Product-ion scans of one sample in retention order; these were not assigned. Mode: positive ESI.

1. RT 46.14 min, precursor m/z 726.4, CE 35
255.2:7 315.3:7 333.2:6 335.5:12 341.5:9 428.1:8 471.6:6 513.5:8 596.4:22 597.4:8 609.4:12 613.3:100 614.1:35 627.7:63 628.5:22 631.4:32 647.5:9 662.0:8 667.4:9 699.5:11 707.7:20 708.5:20

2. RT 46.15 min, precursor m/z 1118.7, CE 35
479.3:63 528.4:21 548.6:45 588.6:74 601.2:26 666.1:25 706.5:84 809.1:44 849.8:33 876.0:74 877.9:50 932.7:33 949.1:32 962.4:48 994.5:58 1008.6:67 1022.8:56 1044.5:62 1061.6:29 1075.5:31 1090.6:100 1091.8:98

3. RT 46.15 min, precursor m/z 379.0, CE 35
310.0:31 311.0:100

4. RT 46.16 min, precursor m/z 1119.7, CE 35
499.3:33 545.4:20 588.5:26 667.2:49 688.5:23 722.4:21 742.4:34 863.1:29 877.4:21 907.6:25 910.6:21 911.5:35 948.7:51 962.5:26 1005.6:38 1008.4:76 1022.5:26 1075.6:88 1087.6:44 1089.7:28 1091.6:100 1093.0:67

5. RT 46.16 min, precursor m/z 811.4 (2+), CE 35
666.2:15 667.0:4 680.2:60 681.0:15 722.8:17 728.1:4 736.7:100 737.5:39 788.3:17 789.0:9 793.4:5 794.1:7 801.7:5 994.5:4 995.6:3 1065.4:5 1066.5:10 1164.5:15 1165.6:15 1166.6:6 1221.6:5 1222.7:9

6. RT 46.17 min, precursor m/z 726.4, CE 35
256.5:13 272.8:10 347.4:20 348.3:11 371.4:9 403.1:15 596.3:20 599.3:14 613.1:38 613.7:62 614.6:26 627.5:83 628.5:100 631.4:14 644.6:20 645.8:18 666.5:12 680.4:13 686.3:21 695.8:17 707.3:67 708.3:17

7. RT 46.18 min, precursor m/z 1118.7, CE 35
601.1:23 649.7:21 658.3:42 719.3:39 785.4:21 833.4:42 876.9:36 877.7:18 880.9:21 896.6:21 906.4:29 923.0:13 943.6:26 949.7:21 959.6:25 962.7:56 991.4:40 999.6:34 1008.3:100 1061.8:13 1074.8:57 1091.6:49

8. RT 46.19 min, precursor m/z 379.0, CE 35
310.2:51 311.0:100

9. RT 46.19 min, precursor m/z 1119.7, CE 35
621.6:40 654.5:34 686.8:27 722.7:45 736.6:21 768.4:18 781.7:25 808.9:23 816.4:22 828.0:20 877.6:58 890.8:29 914.9:25 915.9:23 946.4:21 948.9:24 963.1:21 971.9:27 990.8:53 1073.4:47 1075.6:56 1091.5:100

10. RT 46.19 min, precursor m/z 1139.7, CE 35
1010.5:4 1053.6:3 1081.6:100 1082.6:2 1111.6:3 1121.6:40

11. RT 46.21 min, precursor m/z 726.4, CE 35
330.1:7 333.0:27 347.3:6 348.3:7 354.1:5 371.6:10 385.3:7 411.6:12 444.3:6 453.5:8 459.3:10 470.3:7 609.4:6 613.6:100 614.5:20 627.7:19 628.5:30 631.5:9 633.1:6 655.4:9 707.6:13 708.3:47

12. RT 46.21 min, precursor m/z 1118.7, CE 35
327.2:45 515.5:24 649.9:73 660.7:46 706.5:30 719.7:32 761.6:21 763.7:67 808.2:61 832.5:59 862.7:14 877.7:35 880.7:26 914.4:48 936.1:42 948.6:15 962.7:100 1026.8:31 1034.6:14 1061.9:12 1090.8:17 1091.6:76

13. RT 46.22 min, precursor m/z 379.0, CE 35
310.0:37 311.0:100

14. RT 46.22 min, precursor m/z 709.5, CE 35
229.3:2 353.3:2 427.3:2 449.3:3 471.2:2 481.6:2 500.3:2 541.4:3 559.6:3 579.5:2 592.3:2 596.4:4 597.5:100 611.4:10 615.9:1 629.4:2 663.3:2 664.6:2 673.4:3 677.4:4 690.4:2 691.5:10

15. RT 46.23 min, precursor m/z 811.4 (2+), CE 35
308.2:3 666.1:12 680.1:50 681.1:7 722.4:6 723.1:9 728.0:4 736.6:100 737.5:19 788.1:16 789.0:3 793.2:5 794.1:5 801.7:4 994.3:3 1065.5:7 1066.6:5 1164.5:12 1165.5:14 1166.6:2 1221.5:5 1222.6:4

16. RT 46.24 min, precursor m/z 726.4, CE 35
259.3:8 315.7:16 371.6:13 375.1:9 385.3:7 473.6:10 553.6:7 584.4:7 585.4:18 596.4:13 609.2:26 612.2:7 612.9:33 613.5:100 614.5:32 622.7:8 627.4:93 632.6:11 645.8:9 664.4:10 707.7:71 710.5:10

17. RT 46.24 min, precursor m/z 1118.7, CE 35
445.9:13 602.3:16 654.2:23 666.3:40 776.5:23 828.6:25 833.6:24 932.3:18 948.8:12 958.5:10 962.5:35 964.6:26 978.4:12 992.7:12 1000.7:11 1008.4:52 1047.9:13 1074.8:23 1086.8:50 1090.7:19 1091.5:100 1100.8:17

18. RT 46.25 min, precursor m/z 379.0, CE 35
310.1:41 311.0:100

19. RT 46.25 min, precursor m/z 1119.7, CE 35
379.0:9 422.6:10 559.5:9 652.6:8 722.1:13 828.3:13 877.7:9 894.4:11 907.0:7 910.5:17 958.5:11 962.8:7 1005.5:13 1008.6:29 1009.6:16 1013.9:10 1022.2:8 1061.6:10 1089.9:10 1091.5:100 1092.6:38 1101.7:15

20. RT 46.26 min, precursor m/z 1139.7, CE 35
879.4:1 914.4:1 1010.5:5 1053.6:3 1081.6:100 1082.6:2 1111.7:3 1121.6:39

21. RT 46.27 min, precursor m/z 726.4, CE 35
289.5:7 346.2:11 372.4:8 419.3:6 454.6:8 465.6:8 472.1:8 563.1:12 585.6:13 596.6:12 609.4:19 613.4:91 614.5:27 627.4:100 628.5:58 640.3:6 655.4:12 660.9:12 694.7:11 707.2:16 708.4:26 709.3:8

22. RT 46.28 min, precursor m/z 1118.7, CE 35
443.4:11 500.9:15 587.1:31 588.6:26 610.7:100 641.1:20 762.5:11 799.4:30 916.5:13 918.6:15 924.7:11 946.7:29 956.5:48 962.5:76 980.6:10 990.7:17 1008.8:15 1033.5:14 1073.9:14 1090.9:66 1091.8:38 1100.9:17

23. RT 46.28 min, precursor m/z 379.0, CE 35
310.0:31 311.0:100

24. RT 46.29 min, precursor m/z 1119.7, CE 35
588.5:69 683.8:25 722.2:18 749.5:18 765.9:20 784.2:20 797.3:30 835.7:27 849.6:19 877.0:14 878.6:44 909.2:13 916.9:25 962.6:35 963.5:16 1008.6:22 1009.6:17 1045.9:14 1075.7:38 1089.6:25 1091.7:100 1092.7:40

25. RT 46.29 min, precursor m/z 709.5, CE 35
224.4:1 261.3:2 315.3:2 355.3:2 441.3:1 456.5:2 457.4:1 467.0:2 500.1:2 526.6:1 543.3:2 581.4:1 595.9:2 597.0:10 597.6:100 611.4:11 614.5:2 635.6:2 638.5:4 672.9:4 676.6:1 691.4:8

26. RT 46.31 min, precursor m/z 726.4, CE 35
314.0:5 330.5:7 441.4:4 443.9:6 451.7:7 455.4:5 515.1:5 525.2:6 565.5:5 585.2:10 596.6:7 597.6:8 609.3:27 612.7:4 613.5:100 614.7:5 627.5:59 628.2:10 663.1:6 682.5:5 707.3:21 708.5:23

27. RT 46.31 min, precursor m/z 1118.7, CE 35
510.6:32 602.6:32 609.0:44 654.4:69 668.2:38 706.4:36 736.3:32 763.5:33 766.0:34 767.3:47 789.5:48 893.7:43 945.8:65 961.8:50 978.9:42 992.3:32 1000.9:100 1008.5:35 1060.7:36 1075.9:35 1089.7:90 1092.1:40

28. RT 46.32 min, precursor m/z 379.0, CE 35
310.1:43 311.0:100

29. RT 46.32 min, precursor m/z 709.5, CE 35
309.2:1 388.4:1 447.5:2 498.0:1 500.0:5 505.5:4 548.2:1 561.5:1 579.5:3 595.3:2 596.4:12 597.5:100 611.3:8 620.7:1 639.4:3 664.4:2 691.5:6

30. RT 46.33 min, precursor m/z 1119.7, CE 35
476.5:18 652.6:25 668.3:32 721.5:15 725.6:38 763.5:31 764.6:19 804.3:17 829.1:56 834.9:20 877.8:28 916.8:16 948.9:39 962.5:32 989.7:16 990.5:20 1008.5:34 1035.6:24 1047.6:30 1089.3:24 1091.8:100 1092.6:66

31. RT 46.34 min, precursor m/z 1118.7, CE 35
431.7:15 501.3:14 630.5:12 631.5:23 638.7:10 654.3:19 707.7:22 722.6:11 736.5:19 779.6:28 787.0:14 789.3:20 815.4:19 877.4:41 946.7:19 960.3:18 962.5:67 1008.8:100 1022.2:60 1046.8:18 1075.4:43 1091.6:27

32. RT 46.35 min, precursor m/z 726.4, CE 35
234.6:13 433.6:8 461.4:19 515.3:16 528.7:9 585.4:12 595.7:9 596.5:9 597.6:7 609.5:6 612.1:13 613.4:100 614.1:13 627.3:77 628.4:8 629.8:15 631.4:14 646.8:20 682.6:13 707.5:51 708.4:15 709.1:17

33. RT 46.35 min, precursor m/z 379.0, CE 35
310.0:31 311.0:100

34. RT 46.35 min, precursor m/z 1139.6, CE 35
914.6:2 1010.6:4 1053.5:3 1081.6:100 1082.5:2 1111.7:4 1121.6:36

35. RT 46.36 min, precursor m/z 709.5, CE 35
299.2:2 315.0:1 317.4:1 397.5:1 429.0:4 467.3:2 500.4:2 578.5:3 579.6:2 592.4:1 596.5:16 597.5:100 611.6:6 639.6:1 663.5:3 664.2:2 690.6:2 691.5:6

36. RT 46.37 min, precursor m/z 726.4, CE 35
315.4:12 320.2:7 334.4:8 337.5:7 369.4:7 416.7:8 443.3:11 513.5:11 596.6:23 609.4:19 611.4:7 613.7:100 614.4:18 622.5:8 627.3:68 628.1:10 628.8:8 631.6:14 655.2:8 693.5:11 707.4:22 708.3:17

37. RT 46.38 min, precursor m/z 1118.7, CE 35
651.7:33 755.6:22 782.3:42 825.1:18 877.3:56 877.9:8 878.9:26 899.3:10 909.4:46 910.6:58 913.5:39 914.8:41 916.3:14 926.4:24 946.8:27 948.7:13 994.5:16 1007.8:29 1026.6:33 1075.7:100 1089.1:17 1091.6:49

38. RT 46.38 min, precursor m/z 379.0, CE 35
310.0:33 311.0:100

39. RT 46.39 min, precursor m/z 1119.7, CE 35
527.5:10 559.8:10 655.2:10 721.9:22 763.6:27 765.3:10 767.6:13 781.6:15 828.6:14 906.9:12 962.5:21 964.5:19 976.9:14 1000.7:12 1006.7:21 1008.5:50 1009.6:30 1047.7:17 1075.8:33 1089.5:13 1091.6:100 1092.6:14

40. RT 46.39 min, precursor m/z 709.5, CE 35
205.4:1 299.3:2 303.4:1 313.2:1 339.8:1 351.0:1 352.2:3 443.4:1 487.3:1 522.7:2 523.5:3 541.5:1 577.4:1 579.5:6 592.6:2 595.6:3 596.6:9 597.6:100 611.4:6 620.3:1 691.0:3 691.6:3

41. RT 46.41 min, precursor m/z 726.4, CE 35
269.5:8 315.3:10 331.2:16 445.8:13 467.9:11 469.2:9 471.2:9 488.3:12 499.7:14 501.8:10 539.2:9 596.2:22 613.4:100 614.5:44 627.3:64 628.4:40 637.3:11 655.8:9 673.3:10 681.4:10 707.4:21 708.5:15

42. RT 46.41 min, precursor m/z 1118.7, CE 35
431.4:25 606.3:25 609.2:20 654.6:18 819.7:51 863.4:21 873.3:26 877.6:25 896.6:24 906.6:28 909.4:18 910.8:22 915.5:22 927.6:36 947.8:26 962.9:69 986.6:27 1007.7:34 1008.8:45 1060.4:35 1075.7:51 1091.7:100

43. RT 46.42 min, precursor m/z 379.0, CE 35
310.1:40 311.0:100

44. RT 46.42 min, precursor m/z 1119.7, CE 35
514.3:21 722.9:14 767.5:10 795.5:13 877.4:37 878.8:15 898.6:25 910.6:11 944.7:10 948.3:41 965.0:18 971.6:15 990.5:13 994.8:22 995.8:12 1008.6:26 1061.8:22 1075.8:30 1089.7:24 1091.1:33 1091.7:100 1092.7:30

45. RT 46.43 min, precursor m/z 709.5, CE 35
307.2:1 317.5:3 319.4:2 353.3:2 409.3:1 421.6:1 425.3:1 453.0:2 467.5:4 520.2:1 561.6:2 579.5:5 592.4:1 593.6:2 597.5:100 603.4:2 611.4:9 615.8:2 634.3:1 663.4:1 691.5:4 692.5:2

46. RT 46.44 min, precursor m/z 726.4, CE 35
273.4:8 291.2:9 320.2:6 348.8:8 394.5:11 411.4:10 417.3:14 451.3:10 461.1:9 475.2:10 510.4:7 596.5:15 603.3:17 613.6:100 614.5:15 627.4:49 628.5:29 631.5:10 640.3:7 671.6:8 695.4:12 708.1:17

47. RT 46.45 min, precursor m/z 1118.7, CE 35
588.3:29 616.4:25 682.5:35 736.4:48 750.4:33 763.5:24 779.4:36 860.5:28 876.8:26 877.5:25 895.5:50 962.6:43 971.3:23 975.8:36 1005.3:29 1007.9:65 1008.7:54 1019.4:39 1061.6:31 1075.6:35 1090.5:61 1091.7:100

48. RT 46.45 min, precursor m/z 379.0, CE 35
310.1:40 311.0:100

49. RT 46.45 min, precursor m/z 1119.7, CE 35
602.5:27 603.5:12 652.4:28 675.4:10 723.3:15 736.5:19 749.5:12 816.4:19 895.2:20 910.5:31 911.6:14 946.3:18 948.5:31 962.4:22 967.4:13 976.7:15 1009.0:15 1009.9:13 1035.7:14 1061.4:18 1075.9:55 1091.5:100

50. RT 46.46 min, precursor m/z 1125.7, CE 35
864.6:2 899.6:2 995.0:1 995.7:6 996.7:4 1038.7:3 1039.7:2 1062.7:1 1063.7:1 1066.6:100 1067.6:56 1096.6:4 1097.7:2 1106.7:21 1107.6:13

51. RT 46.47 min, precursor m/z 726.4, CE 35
255.1:10 333.2:41 341.6:44 366.4:11 371.3:12 443.4:17 455.8:9 478.4:8 510.0:10 576.8:9 596.3:16 613.3:85 614.4:45 627.2:100 628.6:40 629.2:13 631.5:10 645.5:8 666.3:11 690.5:13 707.6:80 708.5:28

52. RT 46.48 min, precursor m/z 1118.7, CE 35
587.6:22 654.6:35 670.5:8 675.5:15 736.4:6 794.4:22 821.5:9 862.7:18 874.5:3 877.6:26 957.0:20 962.6:14 980.8:13 985.6:4 1008.1:30 1021.7:8 1047.5:4 1061.5:13 1075.7:35 1089.6:7 1090.6:14 1091.9:100

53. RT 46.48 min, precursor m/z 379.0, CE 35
309.9:29 310.9:100

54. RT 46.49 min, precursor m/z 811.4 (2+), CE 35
665.8:8 666.5:13 679.8:32 680.5:38 722.7:16 723.5:4 727.7:5 736.2:62 737.0:100 788.2:28 788.9:4 793.5:12 801.8:8 994.3:4 995.4:3 1065.5:10 1066.6:7 1164.5:21 1165.5:16 1166.6:4 1221.6:8 1222.6:7

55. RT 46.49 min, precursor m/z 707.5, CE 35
289.0:1 409.6:1 419.2:2 429.1:1 439.8:1 451.1:1 479.5:1 508.6:2 521.5:3 523.8:2 539.1:3 553.1:1 559.5:2 567.6:2 577.7:4 595.6:100 609.0:2 609.7:7 613.6:6 671.7:2 675.6:1 689.6:4

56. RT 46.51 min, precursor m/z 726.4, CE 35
274.8:17 286.4:13 331.1:12 341.5:16 478.6:12 529.4:18 569.5:18 585.2:10 596.4:15 597.6:11 609.5:15 612.7:43 613.4:67 620.1:9 627.7:100 628.5:27 631.8:15 637.3:10 667.6:16 670.2:12 707.2:21 708.4:21

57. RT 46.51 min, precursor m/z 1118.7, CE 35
431.6:12 588.4:27 650.0:45 669.6:15 720.6:49 816.5:12 872.3:21 880.1:9 881.7:10 896.9:20 910.6:8 922.6:31 962.6:19 968.6:17 1000.9:25 1008.6:35 1020.7:20 1075.6:26 1089.8:22 1090.7:19 1091.7:100 1101.7:13

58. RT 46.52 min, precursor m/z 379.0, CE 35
310.2:45 311.0:100

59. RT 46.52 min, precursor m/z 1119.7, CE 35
410.2:10 602.5:8 604.6:6 768.2:13 799.8:20 877.3:6 880.6:9 889.2:7 910.6:6 931.8:7 963.6:13 965.3:10 990.8:7 1008.7:27 1075.7:7 1077.1:6 1089.9:6 1091.4:100 1092.3:6 1092.9:20 1101.6:17 1102.4:8

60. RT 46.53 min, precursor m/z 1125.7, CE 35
864.5:2 865.5:1 899.6:2 949.7:1 994.9:1 995.6:5 996.6:4 1038.6:3 1039.6:2 1062.8:1 1066.6:100 1067.6:64 1096.7:3 1097.7:2 1106.7:21 1107.7:17

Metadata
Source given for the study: Brassica oleracea var. capitata
Acquired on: LTQ-FT (Thermo Fisher Scientific)
Sample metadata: organism: Brassica oleracea var. capitata; treatment: 6t compost; tissue: leaf
Title: Effect of compost for cabbage metabolites
Accession: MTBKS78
